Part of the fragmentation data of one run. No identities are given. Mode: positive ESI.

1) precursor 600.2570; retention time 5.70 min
286.181 87
299.126 79
326.173 85
385.436 71
430.294 60
441.015 57
496.199 79
529.145 84
533.334 59
534.138 223
535.121 88
536.433 63
537.164 61
546.058 141
553.193 68
555.139 94
556.348 67
563.223 91
564.241 456
565.321 154
571.228 59
572.231 123
573.302 86
581.237 626
582.204 999
583.220 784
584.338 164
590.263 192

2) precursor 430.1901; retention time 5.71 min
172.077 50
197.167 40
231.110 31
283.962 39
333.165 34
384.256 45
385.173 79
402.190 999
403.171 267
412.109 160
413.102 100

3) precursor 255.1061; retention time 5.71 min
181.063 40
182.113 59
195.074 240
195.954 40
206.033 57
206.991 177
208.107 44
209.072 573
210.142 149
211.115 125
212.105 49
219.144 59
220.212 34
225.017 113
226.068 66
227.093 57
237.075 999
238.063 265
238.963 36

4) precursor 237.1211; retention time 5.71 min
181.029 51
182.077 444
183.158 107
195.134 161
206.161 40
207.102 359
208.037 280
209.087 991
210.040 158
219.065 999
220.125 301
222.030 147
223.123 55

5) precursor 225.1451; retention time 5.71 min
69.906 325
84.021 53
96.008 72
112.080 360
134.914 73
140.076 43
149.088 45
151.040 76
152.076 51
154.097 114
156.886 81
178.168 88
181.096 627
182.076 999
182.923 463
195.150 104
196.150 60
197.168 442
198.147 193
199.139 61
202.989 58
207.075 591
208.024 491
211.000 84
216.989 52
218.035 209
219.106 124
220.127 243

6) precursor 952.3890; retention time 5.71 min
286.196 74
325.109 46
383.175 999
384.179 144
440.196 686
441.219 121
534.207 38
631.314 82
650.304 299
651.296 85
771.302 83
783.342 40
801.289 142
802.367 33
808.391 69
832.337 49
837.287 61
854.301 112
855.330 39
874.350 50
886.340 660
887.363 173
898.336 465
899.297 143
915.695 35
916.346 988
917.305 241
934.298 88

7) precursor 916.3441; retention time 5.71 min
286.010 56
383.134 645
383.935 62
440.192 488
472.074 36
631.151 92
650.349 166
685.107 44
755.388 31
774.284 35
783.311 132
784.251 38
800.328 120
801.358 207
854.371 201
855.400 32
872.446 39
880.293 79
886.325 33
897.567 74
898.316 999
899.333 294

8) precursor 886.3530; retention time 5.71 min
286.069 80
383.126 999
408.236 43
440.202 382
504.128 93
505.215 43
553.274 35
568.189 39
583.060 34
602.307 59
632.250 33
635.293 38
639.653 37
650.285 215
707.467 43
714.247 89
727.221 102
743.129 31
753.418 38
771.319 391
772.312 46
842.209 140
868.239 174
869.298 180

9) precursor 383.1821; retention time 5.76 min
116.132 43
171.031 45
173.105 131
211.084 47
268.149 61
286.185 999
287.155 141
296.128 33

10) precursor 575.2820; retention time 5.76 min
285.992 98
383.148 154
412.092 153
432.196 131
449.145 144
459.157 349
460.305 622
461.215 163
478.290 100
496.819 152
500.263 105
501.168 99
509.015 111
512.161 101
526.059 113
528.228 145
529.306 95
530.996 105
539.147 173
540.063 124
546.394 130
548.110 215
551.128 116
556.208 512
557.265 999
558.195 642
565.705 430
566.519 109

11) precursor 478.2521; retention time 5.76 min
183.108 62
211.157 219
228.138 30
268.120 999
269.079 120
325.081 54
337.085 50
365.155 261
366.129 103
380.152 71
406.102 33
421.206 193
431.088 32
448.163 34
449.239 78
450.242 164
451.232 206
460.297 56
461.863 44

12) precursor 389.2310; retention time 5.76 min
245.176 132
323.179 999
324.174 126
353.241 111
370.194 42
371.233 999
372.167 141

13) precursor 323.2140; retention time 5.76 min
96.077 105
141.049 44
164.097 999
165.063 113
210.136 984
211.139 83
277.159 738
278.149 150

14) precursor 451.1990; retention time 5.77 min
205.045 77
247.127 53
286.241 33
304.201 216
324.127 156
332.172 252
333.130 39
352.104 476
353.074 77
380.112 63
387.183 119
422.268 55
423.203 999
424.153 178
433.261 48
434.170 80

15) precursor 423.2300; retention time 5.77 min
119.959 34
166.067 205
174.030 52
202.050 183
203.056 49
205.176 57
222.117 271
229.964 108
246.985 102
257.109 65
285.157 31
285.952 46
304.226 99
305.213 39
324.096 293
324.977 47
331.064 34
349.113 999
350.102 220
352.085 727
353.163 46
359.175 549
360.163 86
378.456 45
405.190 50
406.117 317
407.269 94

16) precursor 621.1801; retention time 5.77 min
242.278 79
448.097 102
475.200 85
506.062 125
523.254 77
534.371 87
549.178 104
554.106 177
555.210 118
557.282 148
561.113 132
566.183 92
567.488 157
576.198 108
577.159 84
584.301 175
585.159 155
587.955 107
589.980 113
592.188 86
593.205 463
597.272 88
602.244 771
603.294 999
604.294 217
611.398 339
612.509 491
614.604 138

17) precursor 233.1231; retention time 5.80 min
70.021 348
120.118 39
136.061 560
147.062 52
164.063 134
188.062 999
189.032 45
205.076 247

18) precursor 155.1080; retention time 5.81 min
113.094 999
114.052 37
127.079 120
137.073 194

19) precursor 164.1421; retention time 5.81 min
93.052 32
93.999 34
96.108 59
108.110 291
110.151 363
118.105 57
122.086 88
136.083 999
137.013 74
146.052 89
147.051 98

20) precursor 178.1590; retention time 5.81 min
96.125 48
110.025 37
136.111 118
148.044 52
150.103 999
151.105 115
160.019 239
161.060 37

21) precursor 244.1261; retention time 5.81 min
127.099 318
155.052 999
187.126 96
226.169 246
227.100 104

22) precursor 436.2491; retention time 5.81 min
183.177 58
209.200 86
261.121 85
264.129 52
268.232 62
287.071 53
308.188 49
318.101 48
321.227 81
322.120 45
323.118 160
337.212 64
339.174 118
351.093 50
361.061 46
367.202 999
368.187 226
389.147 46
391.154 61
392.137 170
393.229 88
400.120 66
407.218 66
408.283 576
409.150 306
417.083 100
418.192 470
419.144 282

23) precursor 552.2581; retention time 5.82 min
297.180 44
325.141 64
327.097 66
354.104 95
355.204 43
396.275 101
435.239 71
437.400 32
453.319 607
454.279 88
481.139 31
482.226 42
507.281 259
508.261 58
523.436 38
524.338 964
525.212 211
534.288 999
535.245 262

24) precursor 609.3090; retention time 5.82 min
453.184 36
481.250 40
492.191 31
510.203 211
511.154 30
564.194 35
581.261 90
582.338 68
591.299 999
592.273 348

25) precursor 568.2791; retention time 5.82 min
226.216 70
269.174 134
285.188 36
297.211 306
325.164 34
354.078 86
368.203 181
369.113 78
396.180 999
397.173 254
408.179 34
425.198 169
426.135 43
435.181 175
436.127 54
453.221 639
454.209 199
454.868 38
471.108 62
550.362 99
551.147 37

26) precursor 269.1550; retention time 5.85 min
182.108 45
183.102 44
195.086 97
197.077 41
208.195 118
209.137 681
210.101 111
221.147 62
223.141 152
233.123 135
251.130 999
252.108 207

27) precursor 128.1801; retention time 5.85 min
71.075 68
92.977 49
100.137 113
108.028 120
110.134 999
111.138 95

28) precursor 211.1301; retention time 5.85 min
166.959 46
169.089 527
181.057 134
182.103 94
183.167 574
184.108 88
193.060 48
202.829 48
205.123 924
206.142 999
207.157 474
208.160 49
209.231 127

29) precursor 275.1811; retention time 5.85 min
163.117 31
191.141 999
192.121 152
247.130 110
257.164 169
258.136 136

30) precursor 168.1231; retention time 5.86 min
69.943 40
84.962 228
139.034 739
140.022 73
150.126 95
151.059 999
152.016 45

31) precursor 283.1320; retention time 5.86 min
195.031 32
211.127 216
212.117 33
223.142 122
235.079 143
236.067 54
237.122 34
239.095 999
240.061 196
247.095 200
248.073 52
265.106 221
266.045 68

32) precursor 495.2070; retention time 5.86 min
357.119 32
375.153 101
429.249 48
459.152 135
476.328 84
477.204 999
478.145 46

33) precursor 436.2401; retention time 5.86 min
226.125 91
240.126 46
268.046 44
323.217 49
339.157 50
349.223 54
365.178 44
408.188 999
409.253 337
418.279 134
419.192 31

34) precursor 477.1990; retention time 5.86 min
267.096 374
268.144 82
285.129 58
297.095 145
298.259 44
315.100 456
316.125 66
333.117 70
351.069 55
351.919 40
362.101 34
393.107 94
399.140 637
400.172 114
411.143 234
412.195 55
417.089 162
423.189 96
424.347 32
429.123 59
441.248 256
442.030 33
457.008 31
458.206 65
459.154 999
460.202 235

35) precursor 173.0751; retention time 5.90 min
69.972 116
116.101 999
127.071 219
155.055 87

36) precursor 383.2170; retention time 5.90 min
116.142 49
171.041 63
173.120 142
211.179 47
268.069 49
286.080 999
287.068 175
296.079 72

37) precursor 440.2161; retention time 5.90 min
127.089 33
155.080 44
170.988 69
249.954 39
250.960 44
268.123 140
269.126 32
286.141 786
287.123 154
297.186 50
325.146 999
326.171 182
383.157 80
422.211 229
423.170 73

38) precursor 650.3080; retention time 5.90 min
286.178 195
296.234 61
325.114 274
365.170 113
383.185 999
384.143 119
421.968 32
423.151 58
440.252 807
441.202 151
508.273 37
535.256 467
536.172 246
553.368 89
554.686 35
563.289 388
564.216 179
632.394 368
633.247 82

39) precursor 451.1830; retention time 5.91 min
205.111 49
247.150 47
286.188 47
304.152 243
305.135 33
324.061 134
332.146 225
333.069 39
352.145 450
353.122 62
359.201 34
380.125 77
387.185 103
422.306 34
423.230 999
424.196 185
433.171 59
434.176 77

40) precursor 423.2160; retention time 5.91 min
166.206 87
202.137 236
203.055 44
205.060 58
222.120 250
230.150 95
247.079 43
257.173 89
285.301 89
304.186 190
324.111 476
324.950 47
349.087 999
350.126 264
352.149 807
353.260 63
359.228 485
360.182 196
405.174 87
406.181 323
407.054 52

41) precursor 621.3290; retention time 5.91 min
473.151 124
476.269 130
479.207 153
506.205 141
507.113 195
508.160 203
525.052 126
529.207 123
536.815 156
542.374 146
549.176 117
550.112 220
554.281 292
558.285 171
574.293 124
576.273 141
584.237 270
585.199 244
588.594 252
590.307 195
593.205 160
594.280 240
602.250 527
603.288 999
604.203 692
608.326 131
611.556 496
612.771 839

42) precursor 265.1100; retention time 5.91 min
166.954 36
195.028 58
206.149 35
211.123 31
219.173 53
221.229 44
222.098 123
223.137 107
224.055 39
235.153 119
236.127 141
237.049 999
238.039 217
246.121 41
247.049 103
248.010 32

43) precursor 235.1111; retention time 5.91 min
70.027 123
87.026 55
120.100 327
130.125 205
132.101 88
137.113 48
166.109 80
174.073 113
175.000 30
176.123 100
189.078 90
190.058 60
191.169 52
206.102 88
207.058 507
208.106 268
209.047 40
217.207 68
218.101 999
218.976 144
235.111 43

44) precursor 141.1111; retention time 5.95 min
70.039 430
71.028 33
83.996 83
96.034 751
97.030 31
98.112 101
113.046 999
113.876 32
123.117 108
124.085 139

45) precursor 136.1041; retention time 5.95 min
91.043 141
119.059 999
120.152 101

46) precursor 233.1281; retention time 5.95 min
70.010 332
86.091 42
120.154 86
136.090 503
146.174 37
147.118 88
164.118 162
173.105 126
176.080 34
188.101 999
189.059 186
203.241 84
204.111 54
205.092 346
206.097 74
214.249 58
216.099 77

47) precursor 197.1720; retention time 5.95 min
83.957 51
85.058 61
113.072 148
141.077 247
152.135 41
169.117 999
170.035 113

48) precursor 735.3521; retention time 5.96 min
286.074 150
423.074 117
520.131 103
524.264 135
591.953 127
617.483 106
620.298 163
644.709 101
659.610 188
668.159 118
669.236 246
671.216 145
672.179 100
674.231 103
681.205 168
686.211 210
698.316 604
699.342 423
700.280 289
703.392 105
705.674 176
707.493 239
711.292 110
716.219 465
717.277 999
718.215 501
718.940 107
727.034 319

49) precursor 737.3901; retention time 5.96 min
436.027 161
575.280 91
620.273 85
623.220 125
624.290 153
625.095 96
634.152 134
635.232 93
664.314 128
672.324 104
673.153 172
676.433 131
693.415 91
694.240 116
700.112 161
701.282 100
702.152 153
703.736 102
704.984 140
708.299 93
709.436 170
713.554 697
718.380 601
719.487 813
720.371 241
728.034 999
728.844 802
730.090 98

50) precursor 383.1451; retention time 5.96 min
116.077 54
141.999 30
171.047 53
173.116 136
211.070 114
268.113 87
286.105 999
287.095 197
296.097 67
365.027 50

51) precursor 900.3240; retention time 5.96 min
383.159 184
496.110 115
570.168 127
571.359 153
624.221 160
636.315 127
711.139 128
785.257 252
786.322 493
819.762 290
828.313 122
833.351 428
834.251 242
845.367 125
846.246 219
847.339 118
856.019 146
861.540 133
863.357 777
864.292 681
865.019 163
867.577 127
869.471 119
875.491 141
881.349 959
882.324 999
883.160 398
891.247 227

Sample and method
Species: Trichophyton erinacei
Acquired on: Orbitrap Fusion
Study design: Culture broth extracts of the dermatophyte Trichophyton erinacei type strain were profiled by LC-MS and molecular networking to detect beta-lactam antibiotics. A pure penicillin G standard was run for comparison.
Sample: medium: Sabouraud dextrose broth; extract: HP-20 resin, acetone eluate; material: culture broth extract; strain: IMI 101051
Study: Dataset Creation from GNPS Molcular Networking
